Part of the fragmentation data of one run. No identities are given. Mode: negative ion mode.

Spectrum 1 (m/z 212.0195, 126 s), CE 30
big peaks (above 30% of base peak):
146.0966, 148.1122
mid-size peaks (5-30%):
92.0493, 136.0427, 141.0005, 156.0112

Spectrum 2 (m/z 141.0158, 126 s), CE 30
big peaks (above 30% of base peak):
75.5860, 90.2141, 141.0198

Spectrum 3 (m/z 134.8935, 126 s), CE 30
big peaks (above 30% of base peak):
134.8936
small peaks (below 5%):
87.9572, 99.9243

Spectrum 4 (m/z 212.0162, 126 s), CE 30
big peaks (above 30% of base peak):
146.0965, 148.1121
mid-size peaks (5-30%):
92.0493, 134.0270, 136.0427, 141.0005, 156.0117

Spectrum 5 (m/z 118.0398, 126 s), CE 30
big peaks (above 30% of base peak):
91.0289, 100.9248, 118.0400
mid-size peaks (5-30%):
79.1008, 93.0398

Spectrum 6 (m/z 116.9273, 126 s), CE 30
big peaks (above 30% of base peak):
116.9271
mid-size peaks (5-30%):
99.9246
small peaks (below 5%):
90.0083

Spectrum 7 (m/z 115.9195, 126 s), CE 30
big peaks (above 30% of base peak):
89.0132, 115.9192

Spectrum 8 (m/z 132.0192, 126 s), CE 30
big peaks (above 30% of base peak):
77.0133, 91.0290
mid-size peaks (5-30%):
99.4391, 110.3955, 118.5725

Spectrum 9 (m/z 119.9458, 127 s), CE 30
big peaks (above 30% of base peak):
120.0555
mid-size peaks (5-30%):
120.0189

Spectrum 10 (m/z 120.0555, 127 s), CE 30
big peaks (above 30% of base peak):
120.0555
mid-size peaks (5-30%):
74.2269, 79.0296
small peaks (below 5%):
110.5496

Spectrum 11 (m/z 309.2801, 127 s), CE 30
big peaks (above 30% of base peak):
309.2800
small peaks (below 5%):
309.2385, 309.3215

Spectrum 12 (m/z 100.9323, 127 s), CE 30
big peaks (above 30% of base peak):
100.9323
small peaks (below 5%):
80.9534

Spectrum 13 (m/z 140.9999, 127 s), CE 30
big peaks (above 30% of base peak):
108.6184, 112.4898

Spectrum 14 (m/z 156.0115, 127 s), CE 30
big peaks (above 30% of base peak):
92.0493, 156.0114
small peaks (below 5%):
78.9721, 79.9799, 117.9115, 129.0442, 145.0478

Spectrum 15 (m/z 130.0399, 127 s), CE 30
big peaks (above 30% of base peak):
130.0401
mid-size peaks (5-30%):
86.5206, 89.0130, 114.2602, 120.5346

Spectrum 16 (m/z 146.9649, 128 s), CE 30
big peaks (above 30% of base peak):
86.3943

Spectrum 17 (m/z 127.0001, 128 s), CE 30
big peaks (above 30% of base peak):
80.4993, 82.8347, 89.3633, 100.6785

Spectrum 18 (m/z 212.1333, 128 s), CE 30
big peaks (above 30% of base peak):
141.0004, 146.0965, 148.1121
mid-size peaks (5-30%):
92.0493, 136.0424, 156.0114

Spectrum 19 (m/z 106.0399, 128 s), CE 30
big peaks (above 30% of base peak):
106.0399

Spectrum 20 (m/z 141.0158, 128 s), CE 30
big peaks (above 30% of base peak):
141.0193
mid-size peaks (5-30%):
77.4069, 79.2964, 114.8156, 119.2714

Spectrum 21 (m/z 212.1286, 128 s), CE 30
big peaks (above 30% of base peak):
92.0493, 141.0004, 146.0964, 148.1121
mid-size peaks (5-30%):
136.0428, 156.0114

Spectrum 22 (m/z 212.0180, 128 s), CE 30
big peaks (above 30% of base peak):
92.0493, 141.0004, 146.0963, 148.1121
mid-size peaks (5-30%):
136.0425, 156.0113

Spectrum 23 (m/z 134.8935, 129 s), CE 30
big peaks (above 30% of base peak):
134.8935
small peaks (below 5%):
82.4214, 111.5262

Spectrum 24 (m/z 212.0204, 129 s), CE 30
big peaks (above 30% of base peak):
141.0004, 146.0964, 148.1121
mid-size peaks (5-30%):
92.0493, 134.0267, 136.0426, 156.0114

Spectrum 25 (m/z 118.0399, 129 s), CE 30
big peaks (above 30% of base peak):
91.0288, 100.9247, 118.0397

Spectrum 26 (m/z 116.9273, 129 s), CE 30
big peaks (above 30% of base peak):
116.9271
mid-size peaks (5-30%):
99.9245
small peaks (below 5%):
90.0085

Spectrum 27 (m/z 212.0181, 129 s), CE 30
big peaks (above 30% of base peak):
92.0494, 141.0004, 146.0964, 148.1121
mid-size peaks (5-30%):
134.0270, 136.0426, 156.0116, 212.0147

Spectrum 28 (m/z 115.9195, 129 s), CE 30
big peaks (above 30% of base peak):
89.0131, 115.9195
mid-size peaks (5-30%):
99.9240

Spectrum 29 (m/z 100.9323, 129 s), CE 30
big peaks (above 30% of base peak):
100.9323
small peaks (below 5%):
91.4642, 96.7541

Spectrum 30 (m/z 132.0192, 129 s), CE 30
big peaks (above 30% of base peak):
77.0132, 91.0289, 132.0189
mid-size peaks (5-30%):
121.9116

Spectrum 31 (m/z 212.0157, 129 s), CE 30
big peaks (above 30% of base peak):
141.0004, 146.0964, 148.1121
mid-size peaks (5-30%):
92.0493, 134.0269, 136.0426, 156.0114

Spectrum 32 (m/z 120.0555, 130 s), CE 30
big peaks (above 30% of base peak):
120.0556
small peaks (below 5%):
74.5738, 84.1700, 101.8447

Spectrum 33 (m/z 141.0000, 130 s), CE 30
big peaks (above 30% of base peak):
71.6990, 112.2387, 120.6069

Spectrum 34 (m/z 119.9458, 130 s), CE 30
big peaks (above 30% of base peak):
92.0239, 115.7424, 116.2616

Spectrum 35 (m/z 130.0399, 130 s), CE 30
big peaks (above 30% of base peak):
89.0132, 130.0398
mid-size peaks (5-30%):
91.4030, 100.7488

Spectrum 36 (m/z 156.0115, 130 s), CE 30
big peaks (above 30% of base peak):
92.0493, 156.0115
small peaks (below 5%):
78.9720, 79.9798, 128.0243

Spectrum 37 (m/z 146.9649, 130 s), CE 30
big peaks (above 30% of base peak):
70.5572, 83.2692, 141.1174, 143.8781

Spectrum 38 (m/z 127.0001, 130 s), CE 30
big peaks (above 30% of base peak):
86.6614

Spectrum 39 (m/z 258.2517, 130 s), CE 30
big peaks (above 30% of base peak):
258.2517
small peaks (below 5%):
220.2239

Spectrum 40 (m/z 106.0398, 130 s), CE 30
big peaks (above 30% of base peak):
106.0398
small peaks (below 5%):
74.0096

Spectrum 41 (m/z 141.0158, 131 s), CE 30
big peaks (above 30% of base peak):
141.0195
mid-size peaks (5-30%):
78.5583, 79.2737, 80.3643

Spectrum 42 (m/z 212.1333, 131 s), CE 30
big peaks (above 30% of base peak):
141.0006, 146.0966, 148.1122
mid-size peaks (5-30%):
92.0493, 134.0269, 136.0428, 156.0115

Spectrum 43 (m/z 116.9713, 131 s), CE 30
big peaks (above 30% of base peak):
99.9245
mid-size peaks (5-30%):
90.0085

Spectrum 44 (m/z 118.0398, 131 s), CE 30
big peaks (above 30% of base peak):
91.0289, 100.9248, 118.0397

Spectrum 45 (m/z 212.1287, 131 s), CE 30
big peaks (above 30% of base peak):
92.0494, 146.0965, 148.1122
mid-size peaks (5-30%):
136.0427, 141.0005, 156.0117

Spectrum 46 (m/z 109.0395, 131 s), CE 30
big peaks (above 30% of base peak):
82.0284, 109.0395
mid-size peaks (5-30%):
75.8035, 85.6671, 105.9582

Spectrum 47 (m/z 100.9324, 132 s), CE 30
big peaks (above 30% of base peak):
99.9245, 100.9323
small peaks (below 5%):
100.9661

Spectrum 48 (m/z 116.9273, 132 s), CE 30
big peaks (above 30% of base peak):
116.9272
mid-size peaks (5-30%):
99.9246
small peaks (below 5%):
90.0084, 108.0903

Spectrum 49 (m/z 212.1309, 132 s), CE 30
big peaks (above 30% of base peak):
92.0493, 146.0965, 148.1122
mid-size peaks (5-30%):
134.0272, 136.0425, 141.0005, 156.0114

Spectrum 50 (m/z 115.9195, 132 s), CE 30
big peaks (above 30% of base peak):
89.0131, 115.9195
mid-size peaks (5-30%):
94.0470, 99.9250

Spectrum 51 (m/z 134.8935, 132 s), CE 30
big peaks (above 30% of base peak):
134.8936
small peaks (below 5%):
89.6699, 92.2069, 103.3906

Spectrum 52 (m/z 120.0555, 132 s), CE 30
big peaks (above 30% of base peak):
120.0554
mid-size peaks (5-30%):
73.2552, 76.1852, 95.9552

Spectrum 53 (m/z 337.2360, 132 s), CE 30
big peaks (above 30% of base peak):
255.2329
mid-size peaks (5-30%):
337.2361

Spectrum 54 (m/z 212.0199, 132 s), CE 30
big peaks (above 30% of base peak):
92.0493, 146.0965, 148.1122
mid-size peaks (5-30%):
134.0271, 136.0426, 141.0005, 156.0117

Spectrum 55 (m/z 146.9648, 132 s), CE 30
big peaks (above 30% of base peak):
75.8679, 83.3185, 106.6071

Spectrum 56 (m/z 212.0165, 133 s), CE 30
big peaks (above 30% of base peak):
141.0006, 146.0965, 148.1122
mid-size peaks (5-30%):
92.0493, 134.0269, 136.0427, 156.0115

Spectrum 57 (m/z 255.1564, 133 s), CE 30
big peaks (above 30% of base peak):
255.2329
small peaks (below 5%):
255.2836, 255.2976

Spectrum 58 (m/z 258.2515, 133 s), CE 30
big peaks (above 30% of base peak):
258.2517
small peaks (below 5%):
258.1871, 258.3182

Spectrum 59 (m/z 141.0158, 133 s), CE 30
big peaks (above 30% of base peak):
141.0193
mid-size peaks (5-30%):
71.1834, 84.0540, 84.8210, 85.4972

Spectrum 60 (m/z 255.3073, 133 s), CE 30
big peaks (above 30% of base peak):
255.2328
small peaks (below 5%):
255.1692, 255.1819, 255.2827, 255.2967, 255.3143

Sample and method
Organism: Homo sapiens
MS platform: Thermo Q Exactive HF hybrid Orbitrap
Run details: genotype: HADHA knockout; method: reversed phase C18, negative mode; time: 6 days; treatment: fatty acid supplementation; mass range: lowmz; material: iPSC-derived cardiomyocytes
Data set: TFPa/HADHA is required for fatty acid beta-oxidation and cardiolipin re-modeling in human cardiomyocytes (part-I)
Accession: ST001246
